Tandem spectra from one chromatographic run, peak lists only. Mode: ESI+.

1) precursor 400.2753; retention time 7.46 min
M/Z  INTENSITY
100.0830  70
397.4131  51
400.2737  999

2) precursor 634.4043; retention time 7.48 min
M/Z  INTENSITY
100.0832  15
124.9943  27
210.1309  205
225.0569  405
226.0624  48
232.1156  70
257.1751  27
329.2381  19
352.1635  493
353.1654  83
383.2471  328
384.2498  74
479.2693  309
480.2746  69
510.3967  27
631.4930  21
632.4934  16
634.4033  999

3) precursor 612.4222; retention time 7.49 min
M/Z  INTENSITY
84.9967  135
100.0832  103
156.1153  256
157.0625  130
185.0599  301
210.1300  837
211.1356  76
257.1771  49
284.1717  78
301.2363  44
312.1692  532
313.1713  81
335.1699  47
383.2484  999
384.2520  232
484.3894  60
485.3940  45
609.3475  44

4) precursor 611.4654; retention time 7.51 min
M/Z  INTENSITY
84.9966  156
100.0833  89
156.1160  163
157.0648  118
185.0614  177
210.1315  601
211.1351  73
257.1747  50
284.1741  54
312.1691  449
313.1694  55
383.2487  882
384.2516  262
385.2560  64
403.3138  54
484.3935  51
608.4141  47
611.4642  999

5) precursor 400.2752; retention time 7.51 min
M/Z  INTENSITY
398.2681  50
400.2765  999

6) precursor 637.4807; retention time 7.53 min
M/Z  INTENSITY
210.1323  128
225.0568  280
226.0607  35
232.1158  42
257.1755  61
352.1643  265
353.1684  49
383.2481  747
384.2510  213
429.3297  31
430.3299  19
479.2686  162
480.2720  50
510.4036  52
511.4045  19
634.4047  438
635.4062  245
637.4810  999

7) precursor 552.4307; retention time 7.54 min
M/Z  INTENSITY
105.0410  250
119.0587  386
121.0740  257
133.0767  389
143.0615  253
145.0771  572
147.0930  338
157.0784  457
159.0933  497
161.1096  374
171.0939  407
173.1111  310
175.1273  256
187.1279  309
197.1131  463
209.1145  383
460.3647  469
550.6268  999

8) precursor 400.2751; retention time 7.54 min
M/Z  INTENSITY
100.0827  36
397.4229  34
400.2751  999

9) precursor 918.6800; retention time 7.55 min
M/Z  INTENSITY
210.1333  53
223.0455  19
262.1270  56
299.0479  21
355.0585  42
359.0239  26
362.1865  25
489.2884  17
564.4193  18
616.3926  46
617.3984  34
634.4061  19
915.2055  17
916.1991  41
916.6592  161
918.6792  999

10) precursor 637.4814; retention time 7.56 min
M/Z  INTENSITY
210.1317  154
225.0567  457
226.0611  56
232.1143  60
257.1743  55
352.1652  321
353.1680  103
383.2478  750
384.2512  183
385.2576  33
429.3271  47
479.2674  194
480.2697  90
510.4037  44
579.4347  40
634.4025  663
635.4067  313
637.4807  999

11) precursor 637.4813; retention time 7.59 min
M/Z  INTENSITY
210.1308  223
211.1347  39
225.0569  537
226.0594  91
232.1131  88
257.1707  83
352.1642  519
353.1687  97
383.2480  772
384.2516  212
429.3263  42
479.2687  261
480.2737  79
510.3976  52
579.4376  39
634.4040  748
635.4054  459
637.4791  999

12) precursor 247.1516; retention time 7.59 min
M/Z  INTENSITY
80.9161  27
83.0293  90
107.0323  172
124.0607  999
125.0642  67
148.0638  165
165.0909  92
189.0951  34

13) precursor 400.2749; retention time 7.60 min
M/Z  INTENSITY
206.1016  45
400.2745  999

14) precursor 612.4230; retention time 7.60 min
M/Z  INTENSITY
84.9971  177
100.0831  157
147.0956  43
156.1168  186
157.0627  183
185.0621  216
210.1305  999
211.1347  155
215.1594  33
284.1743  65
311.2813  40
312.1704  527
313.1734  77
359.2464  490
360.2566  86
362.1836  39
539.2490  35
609.4882  43

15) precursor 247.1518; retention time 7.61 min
M/Z  INTENSITY
83.0283  39
107.0331  124
124.0606  999
125.0619  46
148.0638  247
149.0644  23
165.0910  77

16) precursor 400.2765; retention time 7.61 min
M/Z  INTENSITY
399.2590  38
399.3048  109
400.2760  999

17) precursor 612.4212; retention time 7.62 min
M/Z  INTENSITY
84.9968  98
100.0830  134
107.0562  31
156.1163  125
157.0643  157
185.0609  125
186.0643  38
210.1313  725
211.1304  113
212.1381  30
240.1416  24
284.1722  48
297.2389  25
312.1696  443
313.1728  128
359.2461  999
360.2512  221
609.3381  33

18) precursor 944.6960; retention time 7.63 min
M/Z  INTENSITY
210.1312  89
262.1281  53
333.2397  45
362.1861  58
445.3011  67
545.3658  40
558.3867  86
616.3917  156
617.4029  31
618.3857  36
634.4045  30
646.4104  34
649.3881  30
664.3742  112
665.3837  39
926.6973  33
942.6895  272
944.6982  999

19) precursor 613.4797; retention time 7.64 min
M/Z  INTENSITY
84.9975  38
100.0830  27
103.0107  30
121.0759  30
156.1164  94
157.0645  52
185.0611  88
210.1310  403
211.1353  49
284.1737  28
312.1693  238
335.1729  29
359.2472  670
360.2498  175
361.2528  28
611.4679  29
611.5507  28
613.4801  999

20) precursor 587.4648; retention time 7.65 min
M/Z  INTENSITY
109.0695  25
257.1309  24
331.2119  52
359.2469  734
360.2507  215
361.2540  29
475.9809  35
558.0169  92
585.2592  24
585.4535  53
587.4625  999

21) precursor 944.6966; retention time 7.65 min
M/Z  INTENSITY
210.1319  47
219.1415  41
262.1327  41
277.1751  45
333.2400  61
362.1909  50
545.3553  45
558.3878  75
559.3847  60
616.3915  121
617.3962  58
632.3780  65
649.3922  89
650.3920  41
664.3816  73
702.4352  60
942.6832  279
944.6982  999

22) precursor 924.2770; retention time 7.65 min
M/Z  INTENSITY
210.1319  280
223.0465  190
284.9968  154
297.0673  85
299.0489  345
300.0498  97
341.0057  82
355.0613  999
356.0617  391
357.0598  265
359.0209  364
360.0197  96
371.0917  473
372.0927  183
373.0877  113
429.0826  321
430.0861  92
445.1141  167

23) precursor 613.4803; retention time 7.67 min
M/Z  INTENSITY
84.9962  58
100.0829  80
156.1174  80
157.0639  41
185.0609  76
210.1311  244
211.1350  28
284.1737  16
312.1695  152
313.1715  23
335.1743  20
359.2479  668
360.2502  156
361.2519  24
611.4730  19
613.4810  999

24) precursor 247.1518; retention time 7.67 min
M/Z  INTENSITY
107.0322  59
124.0609  999
125.0640  42
148.0629  347
149.0685  71
165.0922  103

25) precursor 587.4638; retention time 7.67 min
M/Z  INTENSITY
331.2134  37
359.2478  762
360.2507  188
361.2521  23
558.0117  35
585.4474  26
587.4650  999

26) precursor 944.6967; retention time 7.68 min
M/Z  INTENSITY
220.1508  122
333.2407  139
334.2456  54
362.1841  65
445.2989  104
447.2967  54
545.3572  79
558.3846  120
574.3450  59
616.3918  295
617.3985  96
632.3810  55
634.4012  99
646.4065  87
649.3948  105
702.4379  80
942.6810  241
944.6970  999

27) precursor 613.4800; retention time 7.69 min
M/Z  INTENSITY
84.9965  50
100.0820  26
156.1149  59
157.0637  51
185.0604  60
210.1314  149
211.1333  21
284.1712  16
312.1679  139
313.1715  17
335.1733  32
359.2472  713
360.2501  177
361.2531  25
611.4625  18
613.4799  999

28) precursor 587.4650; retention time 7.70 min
M/Z  INTENSITY
193.1701  15
277.2436  17
331.2134  56
332.2256  15
359.2474  731
360.2500  129
558.0173  39
585.4424  77
587.4630  999

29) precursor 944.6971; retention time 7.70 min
M/Z  INTENSITY
210.1301  66
220.1512  107
262.1278  78
333.2407  243
445.2988  132
558.3876  122
559.3843  62
574.3533  72
616.3919  276
617.4019  81
632.3867  95
634.4035  73
646.4005  82
649.3914  161
650.3929  80
702.4240  63
942.6800  94
944.6985  999

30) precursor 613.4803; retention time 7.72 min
M/Z  INTENSITY
84.9967  41
100.0825  32
156.1158  30
157.0623  36
185.0604  42
210.1311  128
211.1353  16
312.1682  105
335.1743  54
359.2472  697
360.2512  161
361.2567  19
613.4799  999

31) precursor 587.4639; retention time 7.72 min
M/Z  INTENSITY
181.0632  18
259.2255  31
277.2363  16
331.2128  73
359.2481  772
360.2506  191
361.2529  41
558.0125  29
584.4958  17
585.4481  82
587.4646  999

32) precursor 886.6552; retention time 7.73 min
M/Z  INTENSITY
210.1295  44
262.1274  58
362.1871  34
377.2586  13
489.2868  20
532.3987  11
591.2593  76
592.2634  40
609.2747  59
610.2697  17
616.3925  29
617.3980  19
632.4582  21
759.5464  14
882.6462  18
883.6647  27
884.6774  20
886.6547  999

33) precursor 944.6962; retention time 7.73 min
M/Z  INTENSITY
210.1311  109
220.1472  80
277.1730  82
333.2419  259
376.2268  76
445.2962  88
489.2907  66
545.3527  102
558.3815  223
559.3947  103
616.3954  434
617.3940  143
618.4017  74
634.3985  101
649.3917  181
702.4272  121
942.6776  121
944.6969  999

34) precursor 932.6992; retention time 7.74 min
M/Z  INTENSITY
210.1327  21
262.1290  59
263.1328  12
362.1806  37
489.2838  27
616.3965  70
617.3924  26
928.6859  25
929.7148  40
930.6882  48
932.6963  999

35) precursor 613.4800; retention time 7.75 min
M/Z  INTENSITY
84.9969  66
100.0834  51
156.1160  51
157.0631  49
185.0613  51
210.1315  136
211.1345  19
284.1724  16
312.1695  144
313.1727  28
335.1742  63
336.1753  22
359.2471  625
360.2510  154
361.2529  13
613.4792  999

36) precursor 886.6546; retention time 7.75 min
M/Z  INTENSITY
210.1305  23
262.1253  77
263.1322  10
362.1852  29
489.2941  21
591.2595  47
592.2654  19
609.2671  20
610.2681  9
616.3951  53
617.4044  17
632.4500  19
633.4554  15
759.5541  18
882.6577  12
883.6631  29
884.6764  10
886.6545  999

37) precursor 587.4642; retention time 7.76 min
M/Z  INTENSITY
259.2298  28
277.2407  32
308.2092  33
331.2128  91
359.2479  632
360.2516  169
558.0146  79
584.4630  23
585.4461  72
587.4648  999

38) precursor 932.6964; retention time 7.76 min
M/Z  INTENSITY
210.1333  19
250.1277  9
262.1270  42
362.1826  17
474.2921  10
489.2916  22
490.2979  9
578.4349  14
616.3920  49
617.4002  21
805.5989  16
928.6932  33
929.7021  46
930.7017  32
932.6989  999

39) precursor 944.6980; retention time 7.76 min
M/Z  INTENSITY
180.0440  55
219.1402  71
220.1451  91
333.2478  79
445.2952  199
502.3289  71
545.3560  116
558.3893  196
616.3957  341
617.3964  244
632.3959  92
634.4011  185
635.4041  86
649.3915  155
702.4377  114
926.6913  60
942.6847  84
944.7012  999

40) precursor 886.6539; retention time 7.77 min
M/Z  INTENSITY
210.1295  16
262.1269  72
362.1866  37
377.2603  12
489.2934  24
532.3966  19
591.2545  22
592.2600  16
609.2709  25
610.2678  12
616.3922  49
617.3892  18
632.4489  33
759.5530  32
760.5580  15
883.6622  11
884.6707  10
886.6535  999

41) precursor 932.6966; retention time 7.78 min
M/Z  INTENSITY
156.1195  9
210.1306  23
211.1376  9
262.1282  60
263.1329  15
362.1879  23
363.1846  11
489.2888  32
490.2906  8
523.3665  9
578.4303  9
616.3961  69
617.3982  13
678.4879  18
928.7008  39
929.7122  46
930.6990  48
932.6964  999

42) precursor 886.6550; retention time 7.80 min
M/Z  INTENSITY
210.1314  18
262.1283  69
263.1315  9
362.1856  34
363.1873  15
377.2554  13
489.2908  29
532.3965  28
533.3973  8
591.2575  19
609.2678  18
616.3950  51
617.3965  13
632.4529  31
633.4543  11
759.5511  26
760.5590  13
886.6546  999

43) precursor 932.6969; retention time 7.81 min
M/Z  INTENSITY
210.1292  14
262.1273  41
263.1334  7
362.1866  24
474.2916  7
489.2859  21
490.2903  9
578.4319  12
616.3911  50
617.3975  18
650.4578  8
678.4915  10
679.4967  6
805.5961  15
928.7056  32
929.7053  62
930.6989  29
932.6956  999

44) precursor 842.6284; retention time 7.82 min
M/Z  INTENSITY
210.1319  28
262.1288  106
263.1323  25
352.1711  18
362.1813  61
383.2840  23
489.2921  65
588.4206  58
589.4306  18
616.3908  58
617.4032  37
715.5253  45
839.4911  20
840.4898  19
842.6271  999

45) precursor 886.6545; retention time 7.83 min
M/Z  INTENSITY
210.1318  20
262.1280  95
263.1326  23
362.1860  42
363.1884  11
377.2617  14
489.2932  37
490.2920  10
532.3890  20
591.2608  10
609.2679  11
616.3939  61
617.3962  20
632.4509  32
633.4467  11
759.5538  24
760.5592  18
886.6538  999

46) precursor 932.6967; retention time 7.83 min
M/Z  INTENSITY
210.1312  15
262.1273  49
263.1336  8
339.2803  7
362.1854  26
489.2923  26
490.2939  9
578.4315  15
579.4399  7
616.3967  61
617.3995  16
678.5027  16
679.5186  6
805.5921  15
928.6985  30
929.6999  36
930.7092  25
932.6964  999

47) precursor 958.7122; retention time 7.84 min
M/Z  INTENSITY
210.1295  27
262.1239  28
263.1288  14
362.1864  22
489.2892  34
604.4539  23
616.3907  21
704.5196  18
831.6196  18
958.7131  999

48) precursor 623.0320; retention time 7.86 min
M/Z  INTENSITY
289.9327  60
329.9508  44
331.9434  122
333.9398  43
351.9534  101
353.9458  42
393.9643  245
413.9718  139
415.9675  154
455.9834  202
457.9798  64
475.9897  249
477.9868  371
478.9861  56
540.0046  966
541.0056  75
558.0165  298
623.0320  999

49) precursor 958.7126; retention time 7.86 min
M/Z  INTENSITY
210.1291  10
262.1285  52
362.1857  30
363.1828  11
449.3133  11
489.2886  38
616.3917  76
617.3936  17
704.5141  15
831.6184  15
832.6200  10
958.7115  999

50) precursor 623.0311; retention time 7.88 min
M/Z  INTENSITY
125.9650  45
289.9313  76
331.9429  138
351.9514  80
373.9580  41
393.9627  186
395.9592  41
413.9704  112
415.9671  102
455.9825  183
457.9762  58
475.9894  182
477.9855  384
540.0042  878
541.0071  119
558.0143  326
559.0164  54
623.0311  999

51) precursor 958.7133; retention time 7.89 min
M/Z  INTENSITY
211.1356  13
262.1281  45
362.1868  29
489.2961  26
490.2940  18
604.4446  15
616.3953  52
617.4090  13
704.5132  17
803.5947  15
831.6013  14
958.7141  999

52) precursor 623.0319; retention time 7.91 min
M/Z  INTENSITY
287.9377  38
289.9309  73
290.9151  46
291.9262  37
331.9462  58
351.9507  82
393.9641  176
395.9584  39
413.9694  111
415.9648  136
455.9818  170
457.9806  39
475.9912  174
477.9860  369
540.0044  835
541.0076  105
558.0159  256
623.0322  999

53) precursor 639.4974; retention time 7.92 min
M/Z  INTENSITY
156.1170  26
210.1305  76
225.0566  61
226.0602  47
227.0650  39
257.1706  33
353.1666  66
354.1680  38
383.2466  622
384.2507  235
481.2690  26
512.4172  52
636.4114  113
636.5175  35
637.4041  35
637.4704  31
637.5167  33
639.4965  999

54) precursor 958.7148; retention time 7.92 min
M/Z  INTENSITY
210.1336  21
262.1281  54
362.1869  31
363.1833  14
489.2892  31
490.2938  17
604.4504  19
605.4634  12
616.3923  71
831.6170  17
958.7122  999

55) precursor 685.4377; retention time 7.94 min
M/Z  INTENSITY
683.5339  8
685.4377  999

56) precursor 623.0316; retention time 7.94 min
M/Z  INTENSITY
289.9328  60
290.9133  35
331.9424  77
351.9521  78
353.9490  43
393.9630  198
413.9714  137
415.9673  115
455.9842  144
457.9785  39
475.9898  132
477.9857  280
540.0039  753
541.0015  72
558.0151  256
623.0312  999

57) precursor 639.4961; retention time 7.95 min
M/Z  INTENSITY
210.1283  36
225.0572  74
226.0612  16
256.1624  24
257.1754  44
352.1623  28
353.1651  26
354.1711  24
383.2482  634
384.2501  176
385.2562  37
431.3419  53
481.2885  17
512.4202  42
636.4116  142
637.4154  44
637.4844  16
639.4954  999

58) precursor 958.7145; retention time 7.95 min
M/Z  INTENSITY
262.1279  92
362.1925  19
605.4509  17
616.3944  84
617.3887  21
831.6177  24
958.7153  999

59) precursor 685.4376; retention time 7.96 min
M/Z  INTENSITY
683.5485  5
685.4374  999

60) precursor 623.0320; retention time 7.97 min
M/Z  INTENSITY
269.9225  44
289.9305  79
290.9144  42
311.9380  43
331.9435  91
349.1909  56
351.9533  65
393.9623  156
413.9707  123
415.9646  132
455.9824  181
457.9769  62
475.9904  174
477.9849  299
540.0036  794
541.0066  75
558.0147  302
623.0324  999

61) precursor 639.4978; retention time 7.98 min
M/Z  INTENSITY
210.1298  16
225.0551  33
226.0602  26
256.1629  19
257.1734  82
352.1647  18
353.1711  21
383.2486  796
384.2523  168
385.2522  45
431.3416  62
481.2759  22
512.4187  71
513.4190  22
636.4099  77
637.4080  24
639.4968  999

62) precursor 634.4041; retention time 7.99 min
M/Z  INTENSITY
124.9944  37
156.1167  50
210.1311  212
211.1330  31
225.0565  600
226.0607  59
232.1148  77
250.1261  31
295.2513  21
312.1692  13
352.1638  554
353.1667  91
365.1947  20
383.2485  116
479.2701  307
480.2708  81
481.2719  15
634.4038  999

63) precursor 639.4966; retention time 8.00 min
M/Z  INTENSITY
163.0889  31
210.1303  30
225.0568  20
257.1727  60
353.1663  30
354.1751  16
383.2470  813
384.2497  226
385.2503  17
431.3449  28
481.2754  18
512.4163  62
513.4171  28
636.4080  98
639.4957  999

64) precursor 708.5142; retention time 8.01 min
M/Z  INTENSITY
197.0578  35
383.1310  27
439.1974  174
495.2619  687
496.2672  322
497.2773  32
551.3276  999
552.3306  388
553.3387  64
607.3912  942
608.3925  395
609.3965  106
639.4949  68
663.4568  650
664.4589  348
665.4599  100
705.5522  32
706.5387  35

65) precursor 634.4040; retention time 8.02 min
M/Z  INTENSITY
124.9954  28
156.1159  35
210.1310  191
211.1328  27
225.0571  566
226.0583  46
232.1147  72
250.1246  15
295.2515  24
312.1735  16
352.1638  497
353.1670  113
365.1948  13
383.2510  60
479.2690  251
480.2754  68
631.5222  19
634.4041  999

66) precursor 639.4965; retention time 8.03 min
M/Z  INTENSITY
156.1175  18
210.1320  29
225.0569  47
226.0612  28
256.1669  21
257.1701  58
352.1638  19
353.1674  27
383.2485  745
384.2512  254
385.2545  31
431.3454  33
480.2688  22
481.2747  27
512.4161  51
636.4114  101
637.4153  25
639.4962  999

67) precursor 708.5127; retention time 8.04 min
M/Z  INTENSITY
439.1964  106
440.2015  42
495.2632  839
496.2699  303
497.2788  40
551.3259  999
552.3305  335
553.3377  78
607.3923  776
608.3938  336
609.4015  92
639.4904  76
640.4990  26
663.4550  493
664.4574  297
665.4568  52
705.5235  26
706.3659  28

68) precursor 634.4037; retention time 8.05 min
M/Z  INTENSITY
100.0830  17
124.9952  41
156.1153  33
182.1320  16
210.1319  181
211.1348  50
225.0567  643
226.0603  95
232.1157  77
295.2529  28
352.1648  553
353.1674  105
365.1984  21
377.2345  18
383.2489  75
479.2695  327
480.2710  106
634.4036  999

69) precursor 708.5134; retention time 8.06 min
M/Z  INTENSITY
210.1302  41
383.1343  71
439.1973  171
440.2012  39
495.2616  889
496.2655  203
497.2654  46
551.3279  999
552.3301  419
553.3379  75
607.3921  807
608.3981  348
609.3922  41
639.5256  43
663.4532  599
664.4568  192
665.4586  77
708.5038  43

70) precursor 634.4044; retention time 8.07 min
M/Z  INTENSITY
100.0836  12
124.9957  26
156.1155  40
210.1313  186
211.1347  34
225.0570  584
226.0610  46
232.1154  54
250.1261  28
295.2546  13
312.1705  20
334.1522  12
352.1648  570
353.1682  105
383.2491  22
479.2697  286
480.2700  67
634.4049  999

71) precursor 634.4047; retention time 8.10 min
M/Z  INTENSITY
100.0834  22
124.9946  33
156.1157  31
182.1340  19
210.1310  231
211.1326  17
225.0569  573
226.0615  59
232.1149  92
233.1173  17
250.1259  22
295.2517  20
352.1641  500
353.1671  105
365.1943  18
479.2696  286
480.2732  70
634.4037  999

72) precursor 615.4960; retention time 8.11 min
M/Z  INTENSITY
84.9970  56
100.0830  27
156.1141  32
157.0604  35
185.0616  37
210.1319  392
211.1367  26
212.1341  18
265.1254  23
309.1579  18
312.1693  66
313.1720  26
359.2472  565
360.2487  151
489.2894  23
613.4842  43
613.5512  30
615.4964  999

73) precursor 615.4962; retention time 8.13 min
M/Z  INTENSITY
84.9954  48
100.0830  40
123.0142  21
156.1173  24
185.0611  50
210.1304  285
211.1376  36
262.1292  19
311.1366  19
312.1691  54
359.2027  23
359.2473  629
360.2526  126
361.2470  25
362.1935  25
539.2521  18
613.5522  22
615.4967  999

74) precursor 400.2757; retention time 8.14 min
M/Z  INTENSITY
206.1018  30
400.2757  999

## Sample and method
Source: Moorena bouillonii
MS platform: impact HD
Study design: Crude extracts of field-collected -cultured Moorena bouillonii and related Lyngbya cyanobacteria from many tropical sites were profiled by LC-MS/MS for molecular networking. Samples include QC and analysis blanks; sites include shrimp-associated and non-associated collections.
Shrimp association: shrimp
Latitude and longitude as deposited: 5.90 N, 162.12 W
Extract: dichloromethane-methanol (2:1)
Material: cyanobacterial biomass
Setting: Palmyra Atoll
Data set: Moorena bouillonii extracts
Keywords: Cyanobacterium, Moorena bouillonii
